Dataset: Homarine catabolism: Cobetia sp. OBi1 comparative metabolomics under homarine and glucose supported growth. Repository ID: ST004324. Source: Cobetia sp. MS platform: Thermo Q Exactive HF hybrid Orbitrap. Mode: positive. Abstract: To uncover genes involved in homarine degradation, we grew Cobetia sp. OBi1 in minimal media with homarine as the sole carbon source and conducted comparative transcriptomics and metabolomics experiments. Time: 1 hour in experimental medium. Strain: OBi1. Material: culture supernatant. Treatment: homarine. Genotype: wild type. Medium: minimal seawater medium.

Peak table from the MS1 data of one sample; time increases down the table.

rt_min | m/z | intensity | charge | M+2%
4.72 | 77.039 | 2.3e4 | - | -
4.72 | 117.066 | 1.9e4 | - | -
4.73 | 117.114 | 5.1e4 | - | -
4.73 | 65.027 | 3.6e4 | - | -
4.73 | 241.004 | 3.0e4 | - | -
4.73 | 127.062 | 2.0e4 | - | -
4.75 | 105.045 | 9.4e4 | - | -
4.75 | 168.026 | 6.3e4 | - | -
4.75 | 228.123 | 3.0e4 | - | -
4.75 | 354.337 | 2.6e4 | - | -
4.76 | 240.105 | 6.8e4 | - | -
4.76 | 104.037 | 4.3e4 | - | -
4.76 | 370.963 | 3.7e4 | - | -
4.76 | 217.089 | 3.7e4 | - | -
4.76 | 536.166 | 2.9e4 | - | -
4.76 | 138.092 | 2.8e4 | - | -
4.76 | 129.103 | 2.7e4 | - | -
4.76 | 116.127 | 2.5e4 | - | -
4.76 | 209.154 | 2.3e4 | - | -
4.76 | 191.054 | 2.2e4 | - | -
4.76 | 168.066 | 2.0e4 | - | -
4.76 | 257.268 | 1.8e4 | - | -
4.78 | 493.328 | 3.4e4 | - | -
4.78 | 208.170 | 3.3e4 | - | -
4.78 | 126.092 | 2.7e4 | - | -
4.78 | 365.317 | 2.2e4 | - | -
4.78 | 240.233 | 2.1e4 | - | -
4.78 | 95.019 | 2.1e4 | - | -
4.79 | 84.064 | 1.8e5 | - | -
4.79 | 106.053 | 6.3e4 | - | -
4.79 | 156.102 | 3.7e4 | - | -
4.79 | 199.049 | 3.2e4 | - | -
4.79 | 337.330 | 2.5e4 | - | -
4.79 | 120.058 | 2.5e4 | - | -
4.79 | 95.801 | 2.1e4 | - | -
4.79 | 133.076 | 1.8e4 | - | -
4.81 | 97.042 | 8.0e4 | - | -
4.81 | 115.095 | 1.9e4 | - | -
4.82 | 141.047 | 6.2e4 | - | -
4.84 | 91.030 | 1.5e5 | - | -
4.84 | 225.030 | 5.3e4 | - | -
4.84 | 475.298 | 5.1e4 | - | -
4.84 | 213.065 | 3.3e4 | - | -
4.84 | 138.103 | 3.2e4 | - | -
4.84 | 185.165 | 2.7e4 | - | -
4.84 | 121.029 | 2.3e4 | - | -
4.84 | 153.091 | 2.3e4 | - | -
4.84 | 369.135 | 2.3e4 | - | -
4.84 | 318.300 | 2.2e4 | - | -
4.84 | 71.050 | 2.0e4 | - | -
4.86 | 336.326 | 7.7e4 | - | -
4.86 | 371.093 | 4.3e4 | - | -
4.86 | 126.055 | 4.1e4 | - | -
4.86 | 193.134 | 3.8e4 | - | -
4.86 | 179.064 | 2.9e4 | - | -
4.86 | 128.082 | 2.9e4 | - | -
4.86 | 314.147 | 2.8e4 | - | -
4.86 | 209.154 | 1.9e4 | - | -
4.87 | 415.212 | 5.3e4 | - | -
4.87 | 186.186 | 3.9e4 | - | -
4.87 | 136.076 | 2.6e4 | - | -
4.87 | 202.017 | 2.5e4 | - | -
4.87 | 279.060 | 2.5e4 | - | -
4.87 | 145.098 | 2.5e4 | - | -
4.87 | 179.118 | 2.2e4 | - | -
4.87 | 306.984 | 2.2e4 | - | -
4.87 | 384.359 | 2.0e4 | - | -
4.87 | 153.077 | 1.9e4 | - | -
4.89 | 127.051 | 1.1e5 | - | -
4.89 | 150.027 | 9.2e4 | - | -
4.89 | 166.087 | 4.0e4 | - | -
4.89 | 384.403 | 3.6e4 | - | -
4.89 | 302.306 | 3.2e4 | - | -
4.89 | 174.185 | 2.5e4 | - | -
4.89 | 262.012 | 2.5e4 | - | -
4.90 | 109.102 | 3.8e4 | - | -
4.90 | 680.481 | 3.5e4 | - | -
4.90 | 230.093 | 3.3e4 | - | -
4.90 | 521.327 | 1.8e4 | - | -
4.92 | 114.055 | 3.2e4 | - | -
4.92 | 155.053 | 3.1e4 | - | -
4.92 | 332.186 | 2.7e4 | - | -
4.92 | 97.065 | 2.5e4 | - | -
4.92 | 151.087 | 2.5e4 | - | -
4.93 | 292.015 | 1.6e5 | - | -
4.93 | 256.264 | 9.0e4 | - | -
4.93 | 144.066 | 8.1e4 | - | -
4.93 | 279.160 | 4.0e4 | - | -
4.93 | 181.015 | 2.6e4 | - | -
4.93 | 334.311 | 2.4e4 | - | -
4.93 | 236.074 | 2.2e4 | - | -
4.95 | 100.040 | 5.9e4 | - | -
4.95 | 310.311 | 4.4e4 | - | -
4.95 | 167.093 | 2.6e4 | - | -
4.95 | 182.118 | 2.2e4 | - | -
4.96 | 141.984 | 3.7e4 | - | -
4.96 | 207.124 | 2.4e4 | - | -
4.98 | 245.096 | 5.0e4 | - | -
4.99 | 223.977 | 1.1e5 | - | -
4.99 | 209.052 | 9.7e4 | - | -
4.99 | 60.058 | 8.0e4 | - | -
5.01 | 114.067 | 1.1e5 | - | -
5.01 | 405.054 | 8.0e4 | 1 | -
5.01 | 231.077 | 5.7e4 | - | -
5.03 | 234.077 | 1.8e5 | - | -
5.03 | 107.967 | 1.6e5 | - | -
5.03 | 255.101 | 7.2e4 | - | -
5.03 | 367.983 | 5.9e4 | - | -
5.04 | 241.111 | 1.3e5 | - | -
5.04 | 138.174 | 9.7e4 | - | -
6.08 | 107.967 | 1.6e5 | - | -
6.11 | 367.983 | 1.8e5 | - | -
6.15 | 292.015 | 1.1e5 | - | -
6.17 | 119.069 | 1.9e5 | - | -
6.18 | 128.131 | 1.9e5 | - | -
6.18 | 307.986 | 1.3e5 | - | -
6.18 | 98.097 | 9.8e4 | - | -
6.23 | 223.978 | 9.5e4 | - | -
6.24 | 86.061 | 1.4e5 | - | -
6.27 | 225.208 | 9.7e4 | - | -
6.29 | 98.985 | 1.2e5 | - | -
6.32 | 105.045 | 1.2e5 | - | -
6.32 | 124.009 | 8.7e4 | - | -
6.32 | 287.008 | 7.4e4 | - | -
6.33 | 131.163 | 1.5e5 | - | -
6.33 | 343.296 | 1.1e5 | - | -
6.35 | 209.052 | 9.3e4 | - | -
6.35 | 108.081 | 7.2e4 | - | -
6.36 | 166.050 | 1.3e5 | - | -
6.36 | 182.165 | 1.3e5 | - | -
6.36 | 202.017 | 1.2e5 | - | -
6.36 | 87.092 | 1.0e5 | - | -
6.36 | 432.238 | 7.4e4 | - | -
6.38 | 286.160 | 1.1e5 | - | -
6.38 | 249.103 | 7.4e4 | - | -
6.39 | 97.048 | 1.4e5 | - | -
6.39 | 383.400 | 1.2e5 | - | -
6.39 | 355.935 | 1.2e5 | - | -
6.39 | 60.058 | 1.0e5 | - | -
6.39 | 141.066 | 8.2e4 | - | -
6.39 | 126.055 | 6.3e4 | - | -
6.39 | 114.111 | 5.4e4 | - | -
6.41 | 144.066 | 1.3e5 | - | -
6.41 | 240.143 | 9.2e4 | - | -
6.41 | 127.051 | 9.1e4 | - | -
6.42 | 240.104 | 1.3e5 | - | -
6.42 | 257.153 | 1.0e5 | - | -
6.42 | 245.981 | 7.2e4 | - | -
6.44 | 241.110 | 1.9e5 | - | -
6.44 | 125.071 | 1.8e5 | - | -
6.44 | 242.106 | 9.6e4 | - | -
6.44 | 294.124 | 6.8e4 | - | -
6.45 | 180.160 | 9.2e4 | - | -
6.45 | 140.056 | 7.5e4 | - | -
6.48 | 132.066 | 7.8e4 | - | -
6.50 | 520.356 | 9.2e4 | - | -
6.50 | 140.056 | 7.9e4 | - | -
6.51 | 225.033 | 1.6e5 | - | -
6.51 | 140.034 | 1.4e5 | - | -
6.51 | 182.045 | 9.6e4 | - | -
6.53 | 376.141 | 1.1e5 | - | -
6.56 | 358.202 | 7.9e4 | - | -
6.57 | 84.064 | 1.9e5 | - | -
6.57 | 138.176 | 8.8e4 | - | -
6.57 | 215.089 | 7.7e4 | - | -
6.57 | 256.264 | 7.6e4 | - | -
6.59 | 112.076 | 1.2e5 | - | -
6.59 | 290.269 | 9.7e4 | - | -
6.59 | 492.325 | 9.3e4 | - | -
6.60 | 126.067 | 9.4e4 | - | -
6.62 | 123.092 | 1.1e5 | - | -
6.62 | 106.053 | 6.8e4 | - | -
6.63 | 115.123 | 1.9e5 | - | -
6.63 | 105.075 | 9.6e4 | - | -
6.63 | 112.062 | 9.0e4 | - | -
6.64 | 210.059 | 7.8e4 | - | -
6.66 | 137.904 | 1.1e5 | - | -
6.66 | 140.055 | 8.7e4 | - | -
6.66 | 245.981 | 8.0e4 | - | -
6.67 | 230.248 | 1.6e5 | - | -
6.67 | 343.296 | 1.5e5 | - | -
6.67 | 225.208 | 1.4e5 | - | -
6.67 | 313.144 | 1.2e5 | - | -
6.67 | 354.052 | 8.4e4 | - | -
6.69 | 207.018 | 1.0e5 | - | -
6.70 | 95.063 | 1.3e5 | - | -
6.70 | 355.935 | 1.1e5 | - | -
6.73 | 75.056 | 1.6e5 | - | -
6.73 | 202.098 | 1.6e5 | - | -
6.73 | 358.202 | 8.5e4 | - | -
6.78 | 283.070 | 1.5e5 | - | -
6.78 | 131.118 | 1.3e5 | - | -
6.79 | 297.050 | 1.2e5 | - | -
6.79 | 515.162 | 1.1e5 | - | -
6.79 | 315.301 | 6.6e4 | - | -
6.81 | 125.083 | 1.6e5 | - | -
6.81 | 99.056 | 1.2e5 | - | -
6.81 | 211.144 | 1.1e5 | - | -
6.81 | 737.286 | 8.9e4 | - | -
6.81 | 376.154 | 6.8e4 | - | -
